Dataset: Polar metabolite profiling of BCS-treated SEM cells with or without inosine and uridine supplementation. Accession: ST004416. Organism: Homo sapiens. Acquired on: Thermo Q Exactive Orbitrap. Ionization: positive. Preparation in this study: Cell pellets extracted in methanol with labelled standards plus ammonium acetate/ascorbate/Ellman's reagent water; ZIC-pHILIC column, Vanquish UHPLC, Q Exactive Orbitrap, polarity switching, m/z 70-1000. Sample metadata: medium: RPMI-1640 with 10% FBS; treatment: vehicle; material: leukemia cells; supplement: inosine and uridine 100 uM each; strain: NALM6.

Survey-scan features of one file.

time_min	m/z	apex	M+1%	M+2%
13.23	714.392	1.2e5	-	-
13.23	659.515	4.6e4	-	-
13.23	476.196	4.5e4	-	-
13.25	419.081	9.2e4	-	-
13.25	118.090	4.6e4	-	-
13.27	714.474	1.4e5	-	-
13.27	536.008	5.8e4	-	-
13.27	711.934	5.2e4	-	-
13.29	779.699	1.3e5	-	-
13.33	659.670	8.6e4	-	-
13.33	779.790	7.4e4	-	-
13.33	659.592	6.4e4	-	-
13.35	119.086	1.9e5	-	-
13.35	659.979	8.4e4	-	-
13.37	660.056	6.7e4	-	-
13.37	340.348	4.6e4	-	-
13.39	779.334	1.3e5	-	-
13.39	214.032	6.9e4	-	-
13.39	459.074	5.5e4	-	-
13.41	147.113	8.7e5	6	-
13.41	130.086	8.6e5	7	-
13.41	177.109	1.2e5	-	-
13.41	84.081	6.3e4	-	-
13.41	100.039	4.6e4	-	-
13.41	118.090	4.5e4	-	-
13.43	90.095	1.4e5	-	-
13.43	199.091	9.2e4	-	-
13.43	154.130	7.3e4	-	-
13.45	154.124	2.7e5	-	-
13.45	136.100	1.4e5	-	-
13.47	118.089	8.9e4	-	-
13.53	621.943	4.8e4	-	-
13.55	659.901	7.5e4	-	-
13.55	218.186	4.7e4	-	-
13.59	779.336	7.4e4	-	-
13.63	266.172	6.9e4	-	-
13.71	393.003	8.1e4	-	-
13.71	386.995	6.2e4	-	-
13.73	366.066	5.9e5	13	-
13.73	371.021	2.8e5	-	-
